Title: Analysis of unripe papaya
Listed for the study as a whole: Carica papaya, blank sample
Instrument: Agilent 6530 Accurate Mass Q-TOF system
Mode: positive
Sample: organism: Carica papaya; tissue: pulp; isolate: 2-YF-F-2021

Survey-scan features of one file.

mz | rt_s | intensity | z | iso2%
417.040 | 1807 | 3.4e3 | - | -
471.103 | 1807 | 2.7e3 | - | -
358.980 | 1807 | 2.4e3 | - | -
229.143 | 1808 | 3.2e3 | - | -
199.168 | 1810 | 1.5e3 | - | -
261.108 | 1811 | 2.9e3 | - | -
168.052 | 1811 | 1.4e3 | - | -
386.196 | 1811 | 1.6e3 | - | -
373.061 | 1812 | 1.6e3 | - | -
228.194 | 1813 | 1.8e3 | - | -
356.350 | 1814 | 3.2e3 | 1 | -
449.326 | 1814 | 1.6e3 | - | -
427.313 | 1816 | 1.8e3 | - | -
617.461 | 1817 | 3.2e3 | 1 | -
267.171 | 1821 | 2.9e3 | - | -
405.298 | 1822 | 1.8e3 | - | -
573.437 | 1823 | 3.3e3 | 1 | -
172.097 | 1823 | 1.8e3 | - | -
228.197 | 1826 | 1.9e3 | - | -
359.042 | 1826 | 1.6e3 | - | -
427.310 | 1827 | 1.5e3 | - | -
484.378 | 1831 | 1.9e3 | - | -
316.281 | 1834 | 2.0e3 | - | -
172.096 | 1834 | 1.4e3 | - | -
359.039 | 1837 | 1.5e3 | 1 | -
171.147 | 1839 | 1.9e3 | - | -
168.050 | 1841 | 1.5e3 | - | -
427.306 | 1841 | 1.4e3 | - | -
172.097 | 1843 | 1.5e3 | - | -
449.324 | 1843 | 1.5e3 | - | -
228.194 | 1843 | 1.9e3 | - | -
405.298 | 1844 | 1.4e3 | 2 | -
337.215 | 1844 | 2.1e3 | - | -
130.158 | 1845 | 1.6e3 | - | -
373.060 | 1845 | 1.5e3 | 1 | -
361.043 | 1845 | 1.4e3 | - | -
207.171 | 1845 | 1.5e3 | - | -
125.988 | 1845 | 1.4e3 | - | -
261.108 | 1846 | 2.9e3 | - | -
171.150 | 1847 | 2.0e3 | - | -
168.050 | 1847 | 1.5e3 | - | -
484.380 | 1849 | 2.0e3 | - | -
171.145 | 1849 | 1.6e3 | - | -
279.232 | 1850 | 2.7e3 | - | -
151.034 | 1850 | 2.5e3 | - | -
359.043 | 1850 | 1.7e3 | - | -
379.302 | 1850 | 1.5e3 | - | -
358.119 | 1850 | 2.0e3 | - | -
428.370 | 1850 | 1.6e3 | - | -
279.229 | 1850 | 3.1e3 | - | -
228.196 | 1851 | 1.8e3 | - | -
427.312 | 1851 | 1.4e3 | - | -
372.345 | 1851 | 3.6e3 | - | -
528.407 | 1852 | 1.6e3 | - | -
261.108 | 1852 | 2.9e3 | - | -
353.304 | 1854 | 2.1e3 | - | -
373.062 | 1854 | 1.6e3 | - | -
335.276 | 1856 | 3.7e3 | - | -
228.197 | 1856 | 1.9e3 | - | -
172.096 | 1857 | 1.8e3 | - | -
228.194 | 1857 | 1.8e3 | - | -
291.251 | 1857 | 4.6e3 | 1 | -
419.312 | 1857 | 1.8e3 | - | -
309.279 | 1858 | 1.5e3 | - | -
114.091 | 1858 | 1.8e3 | - | -
171.147 | 1859 | 2.3e3 | - | -
352.302 | 1860 | 3.5e3 | - | -
264.251 | 1861 | 2.6e3 | 1 | -
107.070 | 1861 | 1.5e3 | - | -
118.086 | 1861 | 1.4e3 | - | -
247.224 | 1862 | 5.2e3 | - | -
460.324 | 1862 | 4.3e3 | - | -
118.084 | 1862 | 1.5e3 | - | -
465.280 | 1863 | 2.6e3 | - | -
481.252 | 1863 | 1.8e3 | 1 | -
333.332 | 1864 | 3.2e3 | - | -
461.332 | 1864 | 1.4e3 | - | -
172.097 | 1864 | 1.5e3 | - | -
455.338 | 1868 | 1.8e3 | - | -
466.334 | 1869 | 4.0e3 | 1 | -
493.346 | 1869 | 3.9e3 | 1 | -
473.248 | 1869 | 2.2e3 | 1 | -
317.194 | 1869 | 2.7e3 | 1 | -
457.273 | 1870 | 2.8e3 | 1 | -
163.131 | 1870 | 5.1e3 | - | -
317.197 | 1870 | 2.8e3 | 1 | -
155.071 | 1870 | 1.6e3 | - | -
455.327 | 1870 | 1.5e3 | - | -
257.188 | 1870 | 1.7e3 | - | -
270.169 | 1871 | 1.4e3 | - | -
235.167 | 1872 | 2.8e3 | - | -
317.201 | 1873 | 2.0e3 | - | -
330.259 | 1873 | 1.4e3 | - | -
296.229 | 1873 | 3.2e3 | - | -
249.184 | 1873 | 1.9e3 | - | -
330.261 | 1873 | 1.5e3 | - | -
277.214 | 1874 | 4.3e3 | - | -
261.108 | 1874 | 2.7e3 | - | -
171.148 | 1874 | 2.1e3 | - | -
326.265 | 1874 | 1.4e3 | - | -
151.034 | 1875 | 1.8e3 | - | -
454.339 | 1875 | 1.5e3 | - | -
427.311 | 1875 | 1.4e3 | - | -
228.194 | 1875 | 2.3e3 | - | -
59.055 | 1875 | 1.5e3 | - | -
228.197 | 1876 | 1.6e3 | - | -
311.162 | 1877 | 3.4e3 | - | -
373.061 | 1878 | 1.5e3 | - | -
261.106 | 1879 | 2.6e3 | - | -
228.194 | 1879 | 1.9e3 | - | -
172.097 | 1879 | 1.8e3 | - | -
714.546 | 1880 | 1.5e3 | 1 | -
453.327 | 1881 | 3.0e3 | - | -
415.353 | 1881 | 1.6e3 | - | -
419.316 | 1881 | 1.6e3 | - | -
359.045 | 1881 | 1.4e3 | - | -
460.327 | 1883 | 2.7e3 | - | -
228.196 | 1883 | 2.3e3 | - | -
667.437 | 1884 | 2.6e3 | 1 | -
359.048 | 1885 | 1.6e3 | 1 | 78
172.098 | 1885 | 1.6e3 | - | -
453.321 | 1886 | 2.4e3 | - | -
228.193 | 1887 | 1.8e3 | - | -
171.147 | 1887 | 1.8e3 | - | -
130.158 | 1888 | 1.5e3 | - | -
261.109 | 1889 | 2.7e3 | - | -
277.214 | 1890 | 3.3e3 | 1 | -
415.352 | 1890 | 1.5e3 | - | -
460.323 | 1890 | 3.3e3 | - | -
326.265 | 1890 | 1.9e3 | - | -
172.095 | 1890 | 1.6e3 | - | -
373.061 | 1890 | 1.6e3 | - | -
359.042 | 1891 | 1.8e3 | - | -
399.248 | 1893 | 2.8e3 | 1 | -
270.168 | 1893 | 1.4e3 | - | -
172.098 | 1893 | 1.7e3 | - | -
130.050 | 1894 | 1.7e3 | - | -
524.367 | 1895 | 2.1e3 | - | -
440.395 | 1896 | 1.6e3 | - | -
314.338 | 1896 | 1.4e3 | 1 | -
261.239 | 1896 | 2.3e3 | - | -
299.180 | 1897 | 1.7e3 | - | -
299.184 | 1898 | 1.4e3 | - | -
344.275 | 1899 | 1.6e3 | - | -
261.108 | 1899 | 2.8e3 | 1 | -
228.194 | 1900 | 2.4e3 | - | -
298.268 | 1900 | 1.8e3 | - | -
359.043 | 1901 | 1.8e3 | - | -
59.056 | 1901 | 1.6e3 | - | -
296.228 | 1902 | 1.8e3 | - | -
277.206 | 1903 | 1.9e3 | - | -
293.174 | 1906 | 1.9e3 | - | -
313.235 | 1906 | 2.1e3 | - | -
172.096 | 1907 | 1.9e3 | - | -
391.282 | 1907 | 1.9e3 | - | -
344.277 | 1908 | 2.0e3 | - | -
419.311 | 1910 | 1.8e3 | - | -
522.244 | 1910 | 1.4e3 | - | -
130.050 | 1910 | 1.6e3 | - | -
171.148 | 1910 | 2.3e3 | - | -
149.023 | 1911 | 1.5e3 | - | -
331.267 | 1911 | 1.5e3 | - | -
460.324 | 1912 | 5.1e3 | - | -
425.288 | 1912 | 2.4e3 | - | -
331.263 | 1912 | 1.5e3 | - | -
365.135 | 1912 | 1.8e3 | - | -
465.280 | 1912 | 4.4e3 | 1 | -
481.253 | 1913 | 2.0e3 | - | -
365.132 | 1913 | 1.9e3 | - | -
461.328 | 1913 | 1.7e3 | - | -
374.194 | 1915 | 3.4e3 | - | -
360.180 | 1915 | 2.7e3 | - | -
359.047 | 1915 | 1.7e3 | - | -
172.096 | 1915 | 1.7e3 | - | -
207.171 | 1915 | 1.6e3 | - | -
330.264 | 1916 | 4.1e3 | - | -
374.198 | 1916 | 3.5e3 | - | -
359.042 | 1916 | 2.0e3 | - | -
164.079 | 1916 | 1.9e3 | - | -
130.159 | 1916 | 1.6e3 | - | -
172.100 | 1916 | 1.5e3 | - | -
373.061 | 1917 | 2.0e3 | - | -
290.235 | 1918 | 1.4e3 | - | -
270.172 | 1919 | 1.7e3 | - | -
260.195 | 1919 | 1.9e3 | - | -
326.374 | 1920 | 1.9e3 | - | -
373.066 | 1920 | 1.6e3 | - | -
228.196 | 1920 | 2.6e3 | - | -
59.055 | 1921 | 1.5e3 | - | -
361.041 | 1922 | 1.6e3 | - | -
421.152 | 1924 | 1.4e3 | - | -
391.107 | 1924 | 3.5e3 | - | -
281.050 | 1924 | 1.7e3 | - | -
355.075 | 1924 | 2.2e3 | - | -
59.057 | 1924 | 1.6e3 | - | -
223.062 | 1925 | 4.5e3 | - | -
344.155 | 1925 | 4.1e3 | - | -
167.054 | 1925 | 2.4e3 | - | -
401.205 | 1925 | 1.9e3 | - | -
359.044 | 1925 | 1.8e3 | - | -
